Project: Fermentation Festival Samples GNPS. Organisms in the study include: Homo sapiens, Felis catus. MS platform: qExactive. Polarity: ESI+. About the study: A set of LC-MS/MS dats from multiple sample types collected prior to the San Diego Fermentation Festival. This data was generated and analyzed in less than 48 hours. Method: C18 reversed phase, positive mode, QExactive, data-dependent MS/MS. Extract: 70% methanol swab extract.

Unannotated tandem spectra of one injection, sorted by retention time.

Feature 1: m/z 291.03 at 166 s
105.0337 / 306, 105.0701 / 26, 116.9662 / 51, 149.0594 / 33, 163.1112 / 14, 187.0079 / 21, 202.9811 / 33, 204.9970 / 26, 219.0127 / 23, 220.9921 / 391, 247.0076 / 1000, 261.0236 / 91, 268.0528 / 13, 273.0231 / 529, 273.1847 / 19, 291.0337 / 472

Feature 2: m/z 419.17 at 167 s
107.0494 / 60, 145.0648 / 61, 159.0802 / 59, 167.0701 / 429, 173.0595 / 310, 187.0751 / 70, 190.0623 / 68, 203.0696 / 50, 205.0856 / 364, 217.0856 / 382, 219.1012 / 42, 235.0954 / 35, 247.0962 / 169, 263.1057 / 54, 271.0960 / 40, 279.1012 / 36, 291.1010 / 78, 315.0857 / 482, 319.0949 / 44, 323.1273 / 64, 330.1091 / 1000, 336.0971 / 36, 337.1059 / 43, 339.1225 / 34, 343.1173 / 114, 351.1218 / 93, 368.1268 / 61, 383.1483 / 161

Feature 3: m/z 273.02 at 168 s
105.0337 / 626, 105.0702 / 23, 116.9662 / 92, 187.0081 / 13, 202.9814 / 49, 204.9977 / 42, 219.0134 / 33, 220.9921 / 684, 229.0445 / 87, 247.0077 / 1000, 261.0228 / 137, 273.0233 / 228

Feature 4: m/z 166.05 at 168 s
100.9913 / 85, 105.0338 / 1000, 106.0372 / 46, 116.9661 / 11, 119.0017 / 124, 120.0890 / 14, 124.0865 / 11, 137.0121 / 28, 139.9821 / 14, 142.9666 / 29, 142.9787 / 31, 145.0171 / 128, 161.0118 / 13, 163.0276 / 595

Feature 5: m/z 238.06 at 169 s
105.0337 / 1000, 105.0701 / 11, 106.0370 / 27, 116.9665 / 25, 126.9844 / 12, 128.9628 / 11, 139.9819 / 16, 149.0596 / 561, 150.0625 / 23, 150.9839 / 174, 154.9797 / 15, 163.0271 / 14, 176.9997 / 13, 182.9737 / 54, 194.9737 / 50, 195.0101 / 19, 197.0119 / 14, 200.9844 / 28, 212.9842 / 190, 215.0392 / 105, 220.9892 / 99

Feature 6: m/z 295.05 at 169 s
105.0338 / 16, 107.0859 / 32, 109.0651 / 26, 109.1011 / 16, 111.0806 / 19, 119.0856 / 20, 121.1015 / 16, 123.0807 / 21, 125.0596 / 24, 125.0963 / 26, 135.0804 / 37, 137.0961 / 22, 149.0956 / 16, 149.1325 / 19, 153.0909 / 22, 159.1165 / 37, 160.9909 / 31, 179.0013 / 226, 197.0119 / 1000, 209.1171 / 32, 215.0224 / 327, 223.0275 / 21, 241.0372 / 16, 249.0424 / 34, 267.0536 / 531, 277.1786 / 16, 285.0639 / 145, 295.0486 / 61

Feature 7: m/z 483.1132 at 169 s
105.0337 / 103, 149.0596 / 1000, 150.0630 / 11, 187.0077 / 19, 213.0229 / 13, 220.9921 / 19, 247.0078 / 86, 273.0232 / 105, 291.0338 / 104, 361.0756 / 45

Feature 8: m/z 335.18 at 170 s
105.0338 / 1000, 106.0371 / 31, 145.0169 / 48, 149.0595 / 142, 163.0275 / 175, 179.0016 / 30, 181.0375 / 25, 197.0119 / 108, 207.0537 / 360, 208.0570 / 15, 215.0223 / 32, 225.0644 / 40, 230.0697 / 673, 249.0426 / 17, 251.1244 / 14, 267.0535 / 347, 268.0569 / 22, 285.0642 / 93, 317.1725 / 19, 335.1821 / 485

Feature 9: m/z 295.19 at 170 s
105.0336 / 20, 105.0702 / 18, 107.0858 / 33, 109.0650 / 29, 111.0809 / 18, 119.0855 / 23, 121.1011 / 19, 123.0805 / 28, 125.0598 / 25, 125.0959 / 28, 133.1013 / 19, 135.0802 / 48, 137.0962 / 22, 149.0959 / 21, 149.1323 / 25, 153.0909 / 24, 157.1012 / 20, 159.1168 / 39, 160.9906 / 38, 179.0012 / 214, 197.0119 / 1000, 199.1474 / 18, 209.1163 / 21, 215.0223 / 315, 249.0423 / 36, 267.0535 / 550, 285.0640 / 127, 295.1867 / 36

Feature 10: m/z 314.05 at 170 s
105.0337 / 304, 105.0701 / 23, 116.9663 / 67, 187.0077 / 27, 197.0119 / 15, 202.9816 / 40, 204.9974 / 19, 219.0132 / 21, 220.9921 / 532, 228.9983 / 18, 247.0077 / 1000, 261.0232 / 101, 273.0232 / 271, 291.0336 / 354

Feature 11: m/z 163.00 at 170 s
100.9913 / 79, 105.0338 / 51, 116.9663 / 277, 117.0700 / 13, 119.0017 / 119, 131.0491 / 15, 135.0441 / 15, 137.0120 / 32, 139.9821 / 1000, 145.0170 / 32, 145.0644 / 18, 145.1009 / 11

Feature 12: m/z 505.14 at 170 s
149.0593 / 23, 160.9897 / 20, 163.0276 / 35, 179.0011 / 42, 197.0119 / 241, 215.0222 / 78, 249.0431 / 55, 267.0536 / 1000, 285.0640 / 237, 295.0485 / 850, 313.0592 / 101

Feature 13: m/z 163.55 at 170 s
100.9913 / 77, 105.0338 / 108, 107.0860 / 21, 116.9663 / 289, 117.0701 / 18, 117.9662 / 57, 119.0016 / 131, 121.1013 / 13, 123.0440 / 26, 131.0492 / 21, 135.0440 / 22, 135.1167 / 14, 137.0118 / 33, 139.9820 / 1000, 140.9818 / 237, 145.0171 / 43, 145.0645 / 32, 145.1011 / 18

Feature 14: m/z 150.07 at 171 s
105.0338 / 278, 106.0371 / 1000

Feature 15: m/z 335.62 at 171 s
105.0338 / 1000, 106.0372 / 83, 145.0170 / 44, 149.0597 / 136, 150.0629 / 20, 160.0756 / 54, 163.0275 / 177, 179.0010 / 35, 181.0375 / 27, 197.0120 / 161, 207.0537 / 355, 208.0569 / 27, 215.0227 / 47, 225.0642 / 34, 230.0697 / 525, 249.0425 / 23, 251.1248 / 36, 267.0536 / 381, 268.0572 / 54, 285.0640 / 88, 286.0679 / 16, 295.0483 / 18, 317.1725 / 33

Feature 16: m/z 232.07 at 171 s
105.0338 / 1000, 106.0371 / 97, 129.1388 / 13, 143.0360 / 23, 145.0168 / 22, 149.0101 / 19, 149.0596 / 123, 163.0276 / 178, 164.0303 / 10, 167.0204 / 143, 178.9998 / 12, 181.0377 / 16, 182.9940 / 26, 185.0311 / 18, 186.0907 / 12, 191.0602 / 14, 197.0113 / 47, 200.0079 / 13, 201.0045 / 196, 211.0468 / 64, 219.0148 / 65, 229.0745 / 153, 230.0783 / 22

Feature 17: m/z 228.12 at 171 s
105.0337 / 250, 120.0889 / 15, 121.1014 / 25, 122.1046 / 67, 133.1006 / 12, 136.1202 / 32, 140.1154 / 18, 146.1049 / 25, 149.0596 / 1000, 164.1150 / 54, 175.1113 / 21, 223.0754 / 67

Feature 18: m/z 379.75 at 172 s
102.0678 / 310, 105.0341 / 17, 107.0493 / 19, 117.0914 / 11, 124.0807 / 172, 127.1120 / 15, 131.0704 / 48, 133.0859 / 1000, 134.0897 / 71, 136.0618 / 24, 142.0915 / 14, 146.0940 / 42, 149.0955 / 12, 155.0989 / 66, 175.0968 / 13, 177.1118 / 194, 178.0648 / 11, 181.0497 / 16, 209.1170 / 43, 211.9790 / 12, 221.1395 / 16, 239.1487 / 17, 252.0076 / 13, 263.1244 / 13, 282.0177 / 19, 291.0919 / 14

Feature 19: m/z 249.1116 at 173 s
115.0545 / 21, 128.0619 / 19, 129.0523 / 71, 129.0696 / 55, 131.0855 / 125, 141.0696 / 19, 143.0853 / 35, 145.0646 / 22, 145.1010 / 30, 157.0646 / 54, 159.0803 / 244, 161.0959 / 133, 163.1109 / 30, 170.0725 / 22, 171.0802 / 59, 171.1167 / 27, 173.0598 / 21, 173.0954 / 31, 187.0752 / 249, 189.0909 / 133, 191.1061 / 39, 199.0753 / 35, 204.0778 / 113, 216.0774 / 35, 219.1018 / 21, 221.1167 / 40, 231.1012 / 116, 249.1116 / 1000

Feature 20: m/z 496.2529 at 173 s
107.0494 / 1000, 121.0648 / 27, 133.0647 / 194, 145.0647 / 20, 147.0803 / 115, 161.0960 / 54, 173.0961 / 14, 187.1116 / 267, 281.1532 / 107, 447.3459 / 11, 496.2602 / 17

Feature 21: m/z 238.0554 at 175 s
105.0342 / 10, 107.0493 / 11, 116.9664 / 187, 131.1248 / 9, 133.1012 / 13, 139.9821 / 182, 142.9817 / 12, 150.0914 / 16, 154.9817 / 50, 162.0221 / 15, 175.0054 / 10, 179.0175 / 16, 192.1376 / 14, 197.0118 / 12, 197.0277 / 85, 215.0390 / 873, 220.1343 / 43, 223.8085 / 11, 238.0550 / 1000

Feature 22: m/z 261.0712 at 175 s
105.0337 / 38, 116.9663 / 194, 123.1170 / 37, 133.1011 / 26, 139.9820 / 153, 149.0233 / 83, 187.1327 / 10, 197.0286 / 28, 215.0390 / 309, 220.9925 / 24, 238.0549 / 1000

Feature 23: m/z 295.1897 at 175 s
107.0859 / 478, 109.0648 / 305, 109.1013 / 298, 111.0806 / 212, 119.0858 / 309, 121.1012 / 329, 123.0806 / 251, 125.0597 / 437, 125.0959 / 322, 127.1119 / 291, 133.1010 / 479, 135.0804 / 412, 141.0908 / 226, 149.0961 / 211, 149.1323 / 718, 153.0909 / 671, 159.1165 / 334, 167.1061 / 262, 167.1425 / 238, 173.1321 / 413, 191.1070 / 243, 193.1218 / 231, 197.0113 / 275, 201.1634 / 231, 209.1171 / 654, 249.1463 / 225, 259.1695 / 218, 295.1870 / 1000

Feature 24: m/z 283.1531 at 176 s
101.0600 / 285, 107.0493 / 414, 107.0859 / 144, 109.0650 / 117, 111.0806 / 134, 119.0855 / 130, 121.1012 / 92, 123.0805 / 92, 135.1166 / 171, 137.0958 / 179, 145.1008 / 135, 149.0230 / 160, 149.0958 / 97, 155.1060 / 111, 159.1166 / 92, 163.1116 / 356, 165.0907 / 194, 167.1064 / 113, 181.1221 / 123, 183.1014 / 244, 187.1114 / 104, 205.1219 / 572, 223.1324 / 846, 227.1274 / 189, 229.1216 / 102, 247.1320 / 520, 265.1426 / 917, 283.1509 / 1000

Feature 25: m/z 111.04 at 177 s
111.0444 / 419, 111.0806 / 1000

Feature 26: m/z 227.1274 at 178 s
107.0857 / 267, 109.1013 / 194, 111.0441 / 213, 111.0805 / 114, 119.0856 / 130, 121.0284 / 454, 121.1012 / 261, 123.0804 / 242, 125.0962 / 160, 127.0754 / 166, 131.0855 / 78, 133.1011 / 163, 135.0808 / 87, 135.1167 / 625, 145.1010 / 281, 149.0962 / 98, 151.1117 / 161, 153.1271 / 207, 163.1115 / 1000, 165.0541 / 144, 167.0700 / 84, 173.1322 / 99, 181.1220 / 396, 191.1062 / 152, 191.1426 / 142, 209.1173 / 130, 209.1537 / 161, 227.1271 / 655

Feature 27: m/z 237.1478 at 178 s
105.0703 / 142, 107.0859 / 194, 109.0650 / 297, 119.0857 / 130, 121.0650 / 121, 121.1012 / 147, 123.0805 / 153, 125.0597 / 123, 127.1116 / 207, 131.0854 / 160, 133.1010 / 238, 135.0804 / 145, 139.0752 / 487, 145.1012 / 151, 149.0960 / 208, 151.0753 / 361, 151.1116 / 202, 153.0907 / 76, 159.1168 / 211, 161.0957 / 123, 173.1320 / 147, 177.0906 / 137, 177.1272 / 182, 191.1430 / 139, 201.1270 / 118, 219.1016 / 136, 219.1377 / 441, 237.1467 / 1000

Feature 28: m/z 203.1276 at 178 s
105.0705 / 63, 107.0855 / 159, 109.1009 / 38, 111.1171 / 132, 119.0860 / 52, 121.1012 / 872, 131.0854 / 48, 138.9863 / 183, 139.1114 / 1000, 145.1010 / 61, 147.1167 / 43, 149.0958 / 63, 157.1010 / 37, 159.1173 / 41, 160.0569 / 69, 161.0959 / 37, 167.1060 / 30, 175.1106 / 40, 181.1649 / 32, 185.1170 / 67, 203.1271 / 413

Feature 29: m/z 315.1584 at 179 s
105.0337 / 43, 105.0699 / 37, 107.0494 / 1000, 107.0857 / 144, 109.0648 / 157, 109.1016 / 54, 111.0805 / 73, 119.0855 / 60, 123.0441 / 38, 123.0800 / 53, 125.0963 / 179, 131.0841 / 38, 133.0648 / 564, 135.0812 / 54, 141.0912 / 56, 149.0596 / 587, 153.0903 / 47, 173.0959 / 44, 175.1116 / 34, 181.1216 / 41, 191.1066 / 38, 211.0765 / 38, 237.8052 / 35, 258.1378 / 43, 259.0847 / 48, 261.1483 / 58, 279.1372 / 52

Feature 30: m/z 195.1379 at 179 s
105.0701 / 99, 107.0492 / 31, 107.0857 / 460, 109.0649 / 120, 109.1013 / 241, 111.0805 / 132, 113.0962 / 87, 117.0701 / 101, 119.0856 / 802, 121.0651 / 92, 121.1011 / 156, 123.0805 / 32, 125.0594 / 86, 125.0961 / 49, 131.0852 / 156, 133.1010 / 312, 135.0804 / 191, 135.1167 / 1000, 137.0960 / 705, 149.0957 / 139, 149.1324 / 247, 153.1271 / 393, 159.1166 / 584, 163.0757 / 47, 177.0906 / 81, 177.1270 / 663, 177.1633 / 64, 195.1375 / 697

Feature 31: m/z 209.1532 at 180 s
105.0702 / 310, 107.0857 / 868, 109.0649 / 294, 109.1013 / 975, 111.0442 / 940, 111.0805 / 685, 119.0855 / 432, 121.0647 / 506, 121.1013 / 546, 123.0804 / 345, 131.0855 / 384, 133.1011 / 868, 135.1167 / 906, 139.1116 / 454, 145.1010 / 678, 149.0596 / 646, 149.0961 / 291, 149.1322 / 352, 151.1115 / 578, 153.0908 / 1000, 153.1270 / 475, 163.1114 / 994, 173.1322 / 489, 177.0545 / 398, 181.1220 / 273, 191.1063 / 563, 191.1429 / 321, 209.1530 / 584

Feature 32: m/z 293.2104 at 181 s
105.0701 / 653, 107.0857 / 866, 109.0651 / 590, 109.1014 / 791, 119.0855 / 803, 121.1012 / 534, 123.0804 / 1000, 125.0961 / 882, 127.1117 / 862, 133.1011 / 994, 135.0803 / 629, 135.1165 / 611, 137.0958 / 534, 145.1008 / 401, 147.1166 / 949, 149.0959 / 727, 151.1114 / 518, 153.0909 / 770, 159.1163 / 534, 163.1115 / 400, 165.0909 / 386, 165.1271 / 575, 171.1162 / 507, 175.1478 / 488, 199.1478 / 449, 247.0843 / 393, 275.1627 / 505, 275.1993 / 620

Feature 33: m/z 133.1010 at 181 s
105.0701 / 802, 117.0701 / 15, 131.0855 / 62, 133.1010 / 1000

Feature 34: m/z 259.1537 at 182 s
101.0600 / 15, 105.0699 / 12, 107.0497 / 13, 107.0857 / 73, 111.1171 / 105, 119.0854 / 17, 121.1012 / 701, 125.0966 / 23, 131.0858 / 40, 139.1116 / 1000, 143.1069 / 11, 149.0960 / 99, 155.1063 / 10, 156.1097 / 13, 157.1224 / 33, 167.1065 / 50, 185.1172 / 106, 194.9432 / 27, 203.1274 / 628, 215.1268 / 10, 217.9588 / 14, 241.1414 / 51, 259.1530 / 299

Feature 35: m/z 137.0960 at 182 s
107.0856 / 37, 109.0649 / 118, 109.1014 / 509, 117.0699 / 17, 119.0856 / 353, 122.0363 / 11, 137.0959 / 1000

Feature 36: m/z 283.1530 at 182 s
107.0494 / 785, 107.0857 / 305, 109.0649 / 100, 109.1012 / 114, 119.0859 / 146, 121.0652 / 105, 121.1013 / 199, 123.0806 / 136, 125.0959 / 93, 127.1118 / 102, 133.1010 / 99, 135.1167 / 599, 137.0959 / 102, 145.1011 / 312, 147.0800 / 113, 149.0233 / 217, 163.1115 / 1000, 181.1219 / 192, 189.1271 / 114, 205.1218 / 146, 207.0647 / 103, 223.1313 / 108, 227.1272 / 635, 247.1318 / 166, 247.1684 / 129, 265.1418 / 328, 265.1793 / 102, 283.1509 / 943

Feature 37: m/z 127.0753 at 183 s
109.0286 / 23, 109.0650 / 413, 109.1014 / 983, 116.9663 / 41, 127.0754 / 1000

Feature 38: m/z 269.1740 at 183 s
105.0337 / 74, 105.0702 / 134, 107.0857 / 301, 109.0655 / 111, 109.1013 / 187, 119.0855 / 277, 121.1010 / 198, 123.0806 / 497, 125.0597 / 136, 125.0960 / 250, 127.1118 / 215, 131.0856 / 214, 133.1010 / 178, 137.0964 / 248, 145.1010 / 155, 147.0800 / 122, 149.0595 / 197, 149.0957 / 164, 155.1059 / 225, 163.1112 / 74, 165.0910 / 258, 170.0570 / 218, 173.1322 / 166, 183.1014 / 1000, 209.1171 / 73, 233.1532 / 695, 251.1636 / 210, 269.1735 / 175

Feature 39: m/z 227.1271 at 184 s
105.0701 / 50, 107.0494 / 62, 107.0857 / 241, 109.0651 / 67, 109.1014 / 146, 117.0698 / 56, 119.0857 / 118, 121.1014 / 193, 123.0805 / 132, 125.0961 / 104, 127.0754 / 228, 133.1011 / 82, 135.0803 / 65, 135.1167 / 551, 145.1010 / 278, 149.1322 / 48, 151.1117 / 98, 153.0907 / 49, 163.1114 / 1000, 167.0699 / 56, 167.1063 / 66, 173.1320 / 60, 181.1221 / 212, 191.1062 / 48, 191.1436 / 61, 209.1167 / 128, 209.1534 / 92, 227.1273 / 751

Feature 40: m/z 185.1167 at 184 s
101.0604 / 26, 105.0701 / 58, 107.0858 / 205, 109.0649 / 31, 109.1012 / 18, 111.0442 / 16, 111.0806 / 56, 111.1170 / 109, 114.9564 / 30, 115.9637 / 21, 116.9722 / 19, 117.9800 / 30, 119.0855 / 16, 121.1013 / 1000, 123.0805 / 20, 125.0598 / 30, 125.0961 / 67, 127.1116 / 16, 131.0858 / 100, 139.1117 / 471, 143.9963 / 17, 149.0962 / 117, 149.1328 / 49, 153.0544 / 26, 157.1224 / 26, 167.1061 / 131, 167.1427 / 55, 185.1154 / 274

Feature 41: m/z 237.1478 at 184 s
107.0857 / 122, 109.0652 / 193, 109.1011 / 88, 119.0857 / 127, 121.0650 / 126, 121.1014 / 145, 123.0804 / 182, 127.1120 / 175, 131.0854 / 118, 133.1010 / 149, 135.0804 / 89, 135.1170 / 80, 137.0597 / 119, 139.0752 / 726, 145.1010 / 93, 149.0959 / 249, 151.0750 / 549, 152.0467 / 129, 159.1165 / 93, 163.0754 / 96, 173.1321 / 143, 177.0908 / 126, 177.1267 / 85, 191.1066 / 54, 191.1427 / 159, 201.1269 / 119, 219.1373 / 505, 237.1470 / 1000

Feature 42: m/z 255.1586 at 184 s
105.0336 / 43, 107.0857 / 58, 109.1013 / 24, 111.0806 / 50, 119.0853 / 28, 121.0285 / 338, 121.1012 / 63, 123.0804 / 110, 125.0958 / 25, 127.0754 / 24, 133.1009 / 48, 135.0800 / 28, 135.1167 / 58, 139.0750 / 24, 141.0909 / 282, 145.1015 / 42, 149.0594 / 139, 151.0749 / 124, 151.1115 / 67, 169.0857 / 1000, 173.1325 / 26, 179.0700 / 256, 191.1058 / 25, 191.1427 / 63, 209.1533 / 156, 219.1372 / 68, 237.1478 / 62, 255.1557 / 78

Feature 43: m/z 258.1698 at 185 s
101.0600 / 36, 104.0709 / 253, 107.0860 / 15, 109.0649 / 11, 109.1014 / 150, 111.0808 / 13, 113.0595 / 13, 119.0857 / 150, 125.0960 / 12, 127.1115 / 12, 137.0960 / 260, 154.1223 / 15, 155.1065 / 1000, 181.1219 / 68, 191.1011 / 10, 205.1218 / 13, 212.2003 / 185, 222.1481 / 89, 223.1326 / 13, 240.1587 / 69

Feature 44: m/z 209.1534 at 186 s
105.0702 / 167, 107.0858 / 415, 109.0650 / 260, 109.1014 / 245, 111.0806 / 302, 119.0856 / 218, 121.0649 / 196, 121.1013 / 256, 123.0805 / 171, 123.1171 / 120, 125.0960 / 113, 127.0752 / 296, 131.0856 / 176, 133.1011 / 528, 135.0805 / 196, 135.1167 / 396, 139.1115 / 298, 145.1010 / 300, 149.0595 / 256, 149.0959 / 119, 149.1322 / 196, 151.1116 / 405, 153.0908 / 1000, 163.1114 / 315, 173.1323 / 323, 177.0543 / 154, 191.1426 / 212, 209.1534 / 276

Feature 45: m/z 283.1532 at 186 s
105.0701 / 44, 107.0494 / 477, 107.0858 / 187, 109.0650 / 47, 109.1014 / 55, 111.0806 / 49, 119.0856 / 104, 121.0649 / 51, 121.1012 / 136, 125.0599 / 59, 125.0961 / 40, 133.0647 / 35, 133.1010 / 46, 135.1167 / 567, 137.0961 / 38, 139.0753 / 46, 145.1010 / 300, 147.0802 / 40, 149.0232 / 253, 149.0594 / 34, 163.1115 / 1000, 173.0957 / 36, 181.1220 / 192, 189.1273 / 65, 207.0651 / 103, 227.1274 / 746, 265.1407 / 90, 283.1512 / 282

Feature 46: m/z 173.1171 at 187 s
101.0602 / 41, 105.0701 / 43, 105.0802 / 16, 109.0649 / 37, 109.1014 / 1000, 113.0600 / 191, 113.0963 / 735, 117.0701 / 35, 119.0856 / 464, 121.9838 / 16, 122.0189 / 155, 127.1115 / 94, 129.0703 / 25, 131.0854 / 467, 131.9300 / 18, 132.0034 / 83, 137.0960 / 763, 145.1009 / 224, 149.9401 / 37, 150.0138 / 297, 155.0710 / 18, 155.1064 / 657, 158.1086 / 106

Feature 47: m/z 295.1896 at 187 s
107.0860 / 146, 109.0652 / 117, 109.1013 / 111, 111.0807 / 108, 116.9666 / 85, 119.0854 / 86, 121.1011 / 151, 123.0807 / 128, 125.0599 / 292, 125.0960 / 135, 127.1118 / 280, 135.1167 / 92, 145.1013 / 113, 149.0597 / 83, 149.0963 / 119, 151.1113 / 131, 153.0909 / 128, 155.1063 / 166, 163.1113 / 176, 167.1061 / 150, 173.0961 / 80, 181.1223 / 162, 191.1062 / 262, 195.1012 / 113, 209.1169 / 1000, 259.1697 / 121, 277.1792 / 166, 295.1871 / 407

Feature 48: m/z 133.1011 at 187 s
101.0258 / 9, 103.0545 / 12, 105.0702 / 844, 115.0544 / 10, 117.0699 / 10, 118.0777 / 30, 122.0489 / 14, 131.0539 / 24, 131.0855 / 60, 133.1011 / 1000

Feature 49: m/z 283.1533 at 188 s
105.0701 / 43, 107.0494 / 517, 107.0857 / 149, 109.0652 / 31, 109.1015 / 50, 111.0806 / 31, 117.0701 / 30, 119.0857 / 98, 121.0650 / 57, 121.1012 / 117, 125.0598 / 38, 133.0650 / 36, 133.1013 / 52, 135.1167 / 549, 139.0751 / 37, 145.1010 / 290, 147.0801 / 31, 149.0233 / 204, 149.0596 / 53, 163.1115 / 1000, 181.1221 / 174, 189.1274 / 52, 207.0650 / 101, 209.1165 / 46, 227.1274 / 704, 265.0539 / 67, 265.1417 / 73, 283.1513 / 245

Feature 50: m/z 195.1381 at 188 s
101.0600 / 448, 105.0700 / 215, 107.0496 / 121, 107.0857 / 675, 109.0650 / 112, 111.0808 / 112, 113.0601 / 90, 117.0702 / 121, 119.0855 / 195, 121.0649 / 210, 121.1012 / 487, 131.0855 / 469, 133.1010 / 311, 135.0804 / 332, 135.1168 / 1000, 136.0484 / 91, 137.0960 / 384, 149.0961 / 244, 149.1327 / 536, 151.1117 / 289, 159.1164 / 653, 163.0386 / 231, 163.0755 / 106, 177.0542 / 102, 177.0921 / 367, 177.1273 / 525, 177.1637 / 303, 195.1367 / 552

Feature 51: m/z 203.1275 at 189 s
101.0598 / 10, 105.0701 / 12, 107.0858 / 55, 111.1170 / 127, 115.0755 / 11, 119.0856 / 25, 121.1012 / 681, 131.0856 / 45, 138.9856 / 27, 139.0512 / 13, 139.1116 / 1000, 149.0958 / 68, 157.1225 / 13, 167.1065 / 31, 185.1172 / 69, 189.0422 / 12, 198.0438 / 10, 203.1272 / 355
